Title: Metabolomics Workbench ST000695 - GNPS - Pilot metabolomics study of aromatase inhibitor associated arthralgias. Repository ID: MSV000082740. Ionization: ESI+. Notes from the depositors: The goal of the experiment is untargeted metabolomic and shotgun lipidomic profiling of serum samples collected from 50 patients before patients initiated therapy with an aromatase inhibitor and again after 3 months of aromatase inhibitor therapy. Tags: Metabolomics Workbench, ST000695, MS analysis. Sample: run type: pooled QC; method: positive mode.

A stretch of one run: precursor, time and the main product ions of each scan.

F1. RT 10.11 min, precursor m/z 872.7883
869.9509 <0.06>
855.7303 <0.99>
854.7274 <0.03>
837.7177 <0.14>
603.5226 <0.06>
602.5200 <0.04>
601.5086 <0.32>
600.5049 <0.25>
599.4936 <0.76>
598.4897 <0.54>
597.4852 <0.15>
579.5214 <0.08>
578.5205 <0.06>
577.5087 <0.83>
576.5056 <0.74>
575.4956 <1.00>
574.4902 <0.69>
573.4836 <0.36>
572.4742 <0.13>
571.4715 <0.04>
551.4928 <0.04>
550.4858 <0.04>
338.2784 <0.03>
337.2740 <0.04>
313.2722 <0.04>
263.2357 <0.04>
262.2248 <0.05>
261.2212 <0.07>

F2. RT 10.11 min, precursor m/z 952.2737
952.2701 <1.00>
934.8552 <0.06>
875.6996 <0.16>
758.5615 <0.08>
577.1251 <0.03>
519.1324 <0.06>
503.1081 <0.11>
445.1169 <0.29>
429.0879 <0.35>
415.0419 <0.04>
372.0929 <0.02>
371.1018 <0.60>
356.0624 <0.03>
355.0706 <0.63>
341.0180 <0.16>
299.0645 <0.03>
297.0811 <0.09>
285.0129 <0.02>
281.0506 <0.15>
266.9997 <0.06>
223.0665 <0.08>
207.0313 <0.02>

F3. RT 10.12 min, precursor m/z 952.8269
934.8568 <0.03>
758.5633 <0.28>
519.1432 <0.06>
504.1076 <0.06>
503.1057 <0.12>
446.1206 <0.14>
445.1187 <0.46>
430.0895 <0.14>
429.0882 <0.44>
415.0329 <0.03>
372.1041 <0.23>
371.1016 <0.85>
359.0316 <0.05>
356.0714 <0.23>
355.0708 <1.00>
342.0188 <0.06>
341.0184 <0.29>
299.0623 <0.06>
297.0836 <0.12>
282.0529 <0.06>
281.0526 <0.28>
267.0003 <0.11>
223.0659 <0.11>
221.0865 <0.04>
207.0338 <0.03>
184.0741 <0.03>
100.1147 <0.11>

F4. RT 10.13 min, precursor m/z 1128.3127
1128.3048 <1.00>
1124.6705 <0.02>
1111.2812 <0.11>
1095.2463 <0.01>
873.1943 <0.01>
651.1422 <0.02>
577.1237 <0.04>
503.1065 <0.13>
489.0545 <0.01>
429.0881 <0.29>
415.0363 <0.03>
400.9856 <0.01>
369.1222 <0.04>
359.0287 <0.01>
355.0702 <0.26>
341.0187 <0.06>
299.0621 <0.02>
295.1040 <0.05>
281.0520 <0.10>
239.0955 <0.01>
221.0856 <0.08>
207.0328 <0.01>

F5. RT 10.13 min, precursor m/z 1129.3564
1125.6792 <0.09>
1112.2834 <0.50>
1096.2489 <0.07>
874.1997 <0.03>
652.1420 <0.07>
651.1412 <0.04>
578.1247 <0.11>
577.1255 <0.09>
504.1075 <0.29>
503.1069 <0.36>
489.0540 <0.03>
430.0907 <0.67>
429.0888 <1.00>
416.0368 <0.07>
415.0371 <0.11>
370.1223 <0.06>
369.1226 <0.11>
359.0296 <0.04>
356.0721 <0.51>
355.0708 <0.95>
342.0190 <0.08>
341.0185 <0.20>
299.0627 <0.08>
296.1045 <0.06>
295.1042 <0.17>
282.0530 <0.13>
281.0524 <0.37>
266.9987 <0.03>
239.0968 <0.03>
225.0431 <0.03>
222.0863 <0.09>
221.0856 <0.32>
207.0333 <0.06>
147.0664 <0.04>

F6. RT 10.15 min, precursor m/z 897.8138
894.8757 <0.06>
880.7427 <0.91>
862.7318 <0.11>
652.5331 <0.03>
626.5205 <0.08>
625.5168 <0.03>
624.5059 <0.12>
623.4991 <0.06>
604.5349 <0.06>
603.5301 <0.03>
602.5211 <0.69>
601.5178 <0.36>
600.5043 <1.00>
599.5020 <0.61>
598.4899 <0.60>
597.4871 <0.31>
576.5048 <0.20>
575.5012 <0.12>
574.4883 <0.06>
550.4871 <0.04>
339.2896 <0.04>
337.2744 <0.04>
261.2219 <0.05>

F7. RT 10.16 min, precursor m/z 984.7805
984.7924 <1.00>
967.8544 <0.03>
931.6547 <0.02>
926.7529 <0.03>
926.7078 <0.07>
902.7255 <0.56>
901.7493 <0.05>
899.7325 <0.02>
826.6992 <0.10>
826.6795 <0.04>
825.7020 <0.05>
790.6393 <0.05>
663.5301 <0.06>
639.5349 <0.11>
519.1327 <0.02>
445.1293 <0.02>
445.1021 <0.02>
431.0801 <0.02>
373.1091 <0.02>
372.0913 <0.03>
371.1032 <0.02>
358.0828 <0.03>
355.0684 <0.05>
281.0524 <0.05>
182.1912 <0.07>
182.0837 <0.02>
165.1160 <0.02>

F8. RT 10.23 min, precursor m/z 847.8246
845.0280 <0.06>
830.7295 <0.38>
812.7200 <0.08>
604.5347 <0.06>
602.5208 <0.76>
601.5179 <0.36>
578.5197 <0.09>
577.5170 <0.04>
576.5040 <0.85>
575.5010 <0.53>
574.4888 <0.95>
573.4861 <0.59>
552.5067 <0.14>
551.5005 <0.08>
550.4881 <1.00>
549.4856 <0.76>
548.4739 <0.73>
547.4709 <0.48>
263.2373 <0.05>

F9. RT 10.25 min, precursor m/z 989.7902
989.7939 <1.00>
972.7289 <0.01>
972.6968 <0.01>
972.6613 <0.03>
954.8445 <0.01>
953.7075 <0.01>
929.7092 <0.03>
928.7543 <0.02>
904.7419 <0.06>
840.4983 <0.01>
599.5032 <0.01>
576.4974 <0.01>
575.4914 <0.01>
519.1357 <0.01>
504.1064 <0.01>
503.1065 <0.03>
446.1182 <0.03>
445.1192 <0.09>
430.0891 <0.04>
429.0858 <0.11>
415.0363 <0.01>
372.0976 <0.04>
371.1001 <0.22>
356.0674 <0.05>
355.0706 <0.21>
342.0224 <0.01>
341.0192 <0.06>
297.0829 <0.03>
285.0067 <0.01>
282.0526 <0.01>
281.0508 <0.06>
266.9987 <0.02>
223.0626 <0.01>
221.0851 <0.01>
116.1058 <0.01>
59.0621 <0.02>

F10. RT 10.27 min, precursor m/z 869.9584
866.8784 <0.15>
852.7831 <0.38>
852.7090 <0.68>
834.7414 <0.30>
811.6720 <0.52>
811.6495 <0.62>
811.5767 <1.00>
680.5709 <0.27>
652.5596 <0.27>
598.5988 <0.70>
597.5056 <0.13>
597.4772 <0.19>
596.5280 <0.19>
596.4642 <0.32>
571.4904 <0.12>
570.5529 <0.27>
563.5122 <0.12>
549.4903 <0.22>
523.4968 <0.54>
509.4616 <0.12>
268.2629 <0.13>
266.2833 <0.13>
265.2732 <0.42>
264.2639 <0.17>
250.2533 <0.16>
184.0800 <0.11>

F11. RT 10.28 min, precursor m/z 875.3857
858.7515 <0.09>
857.7469 <0.42>
839.7369 <0.05>
603.5216 <0.14>
602.5153 <0.20>
601.5093 <0.73>
600.5048 <0.50>
599.4990 <0.15>
579.5230 <0.17>
578.5172 <0.26>
577.5093 <1.00>
576.5057 <0.83>
575.4972 <0.51>
574.4898 <0.20>
573.4839 <0.08>
263.2371 <0.03>

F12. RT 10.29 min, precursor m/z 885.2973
885.2850 <1.00>
868.7390 <0.08>
867.8367 <0.21>
867.7510 <0.19>
866.8297 <0.85>
626.5262 <0.04>
625.5157 <0.10>
613.8843 <0.12>
612.8811 <0.18>
612.5038 <0.05>
611.5033 <0.12>
601.5157 <0.04>
600.5070 <0.04>
599.5054 <0.11>
597.4896 <0.05>
589.5184 <0.11>
588.4993 <0.03>
587.5931 <0.04>
587.4982 <0.18>
586.5920 <0.18>
586.4986 <0.04>
585.4882 <0.12>
581.8333 <0.24>
580.8281 <0.42>
579.8164 <0.03>
575.4991 <0.08>
564.5061 <0.09>
563.5021 <0.50>
561.4880 <0.05>
551.4996 <0.03>
537.4833 <0.04>
339.2823 <0.03>
313.2730 <0.04>
287.2361 <0.03>
264.2675 <0.16>
236.2373 <0.04>

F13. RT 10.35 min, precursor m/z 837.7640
837.7603 <1.00>
835.0537 <0.01>
778.6105 <0.01>
605.5356 <0.01>
580.5185 <0.02>
579.5312 <0.01>
578.5207 <0.02>
577.5127 <0.11>
576.4963 <0.01>
566.5112 <0.01>
565.5099 <0.01>
564.4946 <0.03>
563.4912 <0.03>
562.4999 <0.01>
562.4824 <0.01>
552.5009 <0.01>
551.5009 <0.06>
550.5005 <0.01>
550.4732 <0.01>
549.4835 <0.11>
547.7272 <0.01>
540.4900 <0.02>
539.4893 <0.02>
538.4882 <0.04>
537.4780 <0.01>
536.4736 <0.01>
523.4674 <0.08>
521.4501 <0.02>
265.2475 <0.01>
239.2343 <0.01>
211.2084 <0.01>
184.0732 <0.01>
59.0631 <0.07>

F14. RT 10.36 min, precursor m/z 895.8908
895.8895 <0.16>
878.8076 <0.09>
878.7399 <0.14>
860.7283 <0.09>
837.6453 <0.07>
835.4859 <0.07>
830.6617 <0.18>
827.7174 <0.20>
818.6224 <0.13>
639.4305 <0.06>
622.5831 <0.06>
622.5586 <0.06>
608.5591 <0.08>
603.5324 <0.23>
603.5009 <0.06>
601.5223 <0.74>
600.5965 <0.06>
596.5074 <0.06>
589.5282 <0.13>
589.5070 <0.06>
587.5047 <0.55>
580.5209 <0.17>
579.5115 <0.25>
578.5298 <0.13>
577.5396 <0.13>
577.5143 <0.29>
576.4947 <0.13>
575.4985 <0.55>
573.4880 <0.23>
565.5220 <0.08>
563.5057 <1.00>
561.4958 <0.28>
561.4792 <0.46>
550.4753 <0.16>
524.4836 <0.11>
250.2556 <0.09>

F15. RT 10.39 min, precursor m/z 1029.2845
1029.2872 <1.00>
854.7421 <0.05>
853.7562 <0.06>
505.0911 <0.02>
504.1105 <0.02>
448.1197 <0.05>
447.1082 <0.04>
446.1317 <0.02>
446.1130 <0.07>
445.1191 <0.08>
433.0889 <0.02>
432.0820 <0.02>
431.0826 <0.04>
430.0971 <0.03>
429.0929 <0.11>
374.1046 <0.04>
373.1039 <0.08>
372.1028 <0.10>
371.1028 <0.22>
358.0667 <0.02>
357.0688 <0.15>
356.0690 <0.12>
355.0705 <0.22>
342.0183 <0.04>
341.0247 <0.04>
300.0549 <0.02>
299.0570 <0.03>
282.0504 <0.03>
281.0498 <0.07>
266.9998 <0.02>
223.0635 <0.02>
197.0363 <0.02>
196.0383 <0.08>
195.0360 <0.22>
147.0668 <0.03>
116.9678 <0.02>

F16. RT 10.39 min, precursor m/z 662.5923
662.5825 <0.18>
645.5493 <0.04>
369.3509 <1.00>
367.3362 <0.12>
365.3204 <0.11>
161.1331 <0.05>

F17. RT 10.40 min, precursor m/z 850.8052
848.0303 <0.04>
833.7445 <0.08>
605.5385 <0.23>
604.5342 <0.16>
603.5294 <0.04>
579.5220 <0.40>
578.5190 <0.35>
577.5069 <1.00>
576.5034 <0.90>
575.5010 <0.30>
553.5068 <0.43>
552.5038 <0.44>
551.4926 <0.73>
550.4887 <0.67>
549.4850 <0.23>

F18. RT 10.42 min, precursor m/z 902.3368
902.3251 <0.11>
884.7705 <0.14>
613.8857 <0.03>
605.5386 <0.05>
604.5355 <0.45>
603.5263 <0.32>
602.5193 <1.00>
601.5141 <0.44>
597.8630 <0.08>

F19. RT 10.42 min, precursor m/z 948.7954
948.7953 <1.00>
945.7638 <0.01>
931.7651 <0.05>
675.5302 <0.01>
651.5343 <0.02>
649.5129 <0.05>
647.4982 <0.03>
627.5312 <0.11>
625.5214 <0.01>
603.5315 <0.19>
601.5164 <0.04>
341.3043 <0.01>
339.2895 <0.01>
311.2352 <0.01>
287.2361 <0.01>
269.2252 <0.01>

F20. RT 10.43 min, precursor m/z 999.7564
999.7572 <1.00>
982.7051 <0.03>
982.6757 <0.10>
939.7505 <0.15>
939.7034 <0.03>
879.7365 <0.03>
678.5621 <0.03>
654.5557 <0.03>
653.5402 <0.02>
652.5426 <0.04>
651.5444 <0.06>
603.5401 <0.08>
601.5179 <0.06>
577.5067 <0.04>
575.4963 <0.06>
195.0362 <0.65>
168.1251 <0.03>
143.1206 <0.06>
116.9700 <0.03>
100.1135 <0.03>

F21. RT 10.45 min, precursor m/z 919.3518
919.3499 <0.88>
615.8989 <0.10>
614.8931 <1.00>
613.8900 <0.74>
612.8856 <0.07>

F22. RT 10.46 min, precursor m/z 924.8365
907.7717 <0.37>
889.7628 <0.03>
651.5329 <0.20>
627.5327 <0.23>
625.5169 <0.44>
623.5010 <0.21>
605.5453 <0.06>
603.5328 <1.00>
601.5159 <0.07>
577.5170 <0.30>
575.5017 <0.04>
341.3055 <0.05>
339.2893 <0.07>
337.2736 <0.04>
313.2563 <0.04>
287.2369 <0.10>
269.2265 <0.06>
203.1802 <0.06>

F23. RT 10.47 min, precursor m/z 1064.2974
1064.3000 <1.00>
916.3662 <0.02>
906.7363 <0.02>
519.1402 <0.02>
505.1028 <0.01>
504.1028 <0.01>
503.0965 <0.04>
447.1230 <0.02>
446.1343 <0.01>
446.1146 <0.04>
445.1200 <0.17>
431.0922 <0.02>
430.0900 <0.09>
429.0872 <0.16>
415.0395 <0.01>
373.0920 <0.03>
372.1025 <0.10>
371.1022 <0.34>
369.1174 <0.01>
359.0264 <0.02>
357.0684 <0.03>
356.0712 <0.08>
355.0699 <0.31>
343.0180 <0.01>
342.0178 <0.02>
341.0180 <0.10>
299.0673 <0.02>
298.0905 <0.01>
297.0830 <0.04>
295.0973 <0.01>
285.0082 <0.01>
282.0496 <0.02>
281.0485 <0.07>
266.9995 <0.03>
223.0621 <0.02>
221.0851 <0.02>

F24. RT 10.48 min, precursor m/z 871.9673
854.8448 <0.04>
854.7933 <0.20>
854.7087 <0.04>
813.5920 <0.11>
598.6148 <0.49>
598.5043 <0.07>
576.4979 <0.34>
575.5008 <0.10>
574.5929 <0.38>
574.5626 <0.06>
574.4839 <0.06>
572.6123 <0.06>
572.5726 <1.00>
572.5093 <0.10>
550.4810 <0.09>
250.2460 <0.17>
121.1068 <0.06>

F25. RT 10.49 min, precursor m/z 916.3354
916.3362 <1.00>
614.8937 <0.04>
613.8906 <0.34>
612.8849 <0.78>
611.8782 <0.85>
610.8716 <0.09>

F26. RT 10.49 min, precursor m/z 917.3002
614.8945 <0.09>
613.8902 <0.73>
612.8829 <1.00>
611.8782 <0.14>

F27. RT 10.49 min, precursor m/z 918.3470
918.3478 <0.71>
614.8970 <0.22>
613.8889 <1.00>
612.8842 <0.24>
611.8873 <0.03>

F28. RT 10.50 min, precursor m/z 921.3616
921.3533 <1.00>
616.8984 <0.29>
615.8959 <0.32>
614.8932 <0.18>
613.8875 <0.07>
612.8786 <0.01>

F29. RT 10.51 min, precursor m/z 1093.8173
1058.8717 <0.17>
1028.8755 <0.06>
1028.8353 <0.19>
998.7883 <0.11>
905.7593 <0.07>
355.0753 <0.04>
237.0825 <1.00>
195.0363 <0.36>
116.9705 <0.03>

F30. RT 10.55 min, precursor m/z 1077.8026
1077.7963 <1.00>
195.0358 <0.89>
116.9676 <0.04>

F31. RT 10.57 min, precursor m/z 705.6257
705.6222 <0.80>
687.5681 <0.07>
370.7915 <0.07>
369.3493 <1.00>
287.2696 <0.11>
259.2522 <0.06>
257.2269 <0.07>
247.2502 <0.04>
243.2058 <0.08>
229.1902 <0.06>
215.1771 <0.07>
201.1720 <0.04>
191.1775 <0.05>
185.0748 <0.04>
184.0680 <0.09>
165.1614 <0.06>
161.1327 <0.23>
149.1333 <0.04>
147.1187 <0.07>
59.0634 <0.37>

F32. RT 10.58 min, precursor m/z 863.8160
846.7523 <0.07>
606.5469 <0.04>
604.5353 <0.37>
603.5322 <0.16>
592.5339 <0.10>
591.5336 <0.05>
590.5195 <0.75>
589.5168 <0.33>
578.5199 <0.45>
577.5148 <0.29>
576.5029 <0.34>
575.5012 <0.14>
566.5202 <0.32>
565.5171 <0.16>
564.5042 <1.00>
563.5003 <0.49>
562.4893 <0.06>
551.4982 <0.07>

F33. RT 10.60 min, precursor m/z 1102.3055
1102.3107 <1.00>
874.7668 <0.03>
758.6072 <0.03>
605.5363 <0.01>
523.4810 <0.02>
521.1434 <0.04>
520.1435 <0.02>
503.1014 <0.02>
447.1185 <0.06>
446.1303 <0.04>
446.1102 <0.03>
445.1244 <0.16>
431.0877 <0.07>
430.0744 <0.05>
429.0888 <0.14>
416.0388 <0.01>
415.0333 <0.02>
373.0979 <0.06>
372.1030 <0.13>
371.1027 <0.26>
358.0633 <0.01>
357.0700 <0.11>
356.0715 <0.12>
355.0689 <0.21>
343.0161 <0.02>
342.0126 <0.04>
341.0185 <0.03>
299.0723 <0.02>
297.0847 <0.03>
282.0497 <0.03>
281.0495 <0.09>
268.0008 <0.02>
267.0082 <0.05>
207.0332 <0.02>
195.0352 <0.01>
147.0671 <0.01>

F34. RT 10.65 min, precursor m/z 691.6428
370.3557 <1.00>
369.3520 <0.83>
161.1331 <0.03>

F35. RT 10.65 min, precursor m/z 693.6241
693.6246 <0.47>
676.6021 <0.03>
372.3619 <0.42>
371.3581 <1.00>
370.3548 <0.87>
369.3520 <0.26>

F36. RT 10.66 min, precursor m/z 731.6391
731.6400 <1.00>
713.5734 <0.01>
184.0733 <0.10>
59.0628 <0.26>

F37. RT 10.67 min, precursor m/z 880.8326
863.7870 <0.05>
607.5452 <0.47>
606.5419 <0.64>
605.5385 <0.49>
604.5347 <0.18>
603.5330 <0.04>
583.5493 <0.03>
582.5416 <0.06>
581.5287 <0.63>
580.5270 <1.00>
579.5223 <0.86>
578.5178 <0.45>
577.5118 <0.16>

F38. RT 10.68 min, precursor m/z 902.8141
902.8099 <0.62>
899.9136 <0.05>
885.7864 <0.27>
867.7747 <0.04>
629.5476 <0.20>
605.5446 <0.48>
605.1403 <0.06>
603.5300 <1.00>
601.5150 <0.53>
577.5168 <0.12>
575.5016 <0.08>
339.2895 <0.05>
265.2527 <0.06>
263.2369 <0.03>

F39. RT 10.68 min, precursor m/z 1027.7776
1027.7833 <0.98>
1010.7306 <0.06>
967.7850 <0.03>
885.7838 <0.09>
867.7820 <0.05>
629.5480 <0.19>
605.5464 <0.42>
603.5295 <0.50>
601.5164 <0.39>
577.5163 <0.16>
575.5010 <0.12>
339.2899 <0.05>
265.2527 <0.06>
247.2407 <0.03>
195.0359 <1.00>
116.9707 <0.04>

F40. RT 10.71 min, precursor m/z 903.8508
886.7918 <0.14>
630.5522 <0.07>
606.5516 <0.37>
605.5491 <0.19>
604.5358 <1.00>
603.5330 <0.65>
602.5211 <0.43>
601.5179 <0.22>
578.5217 <0.04>
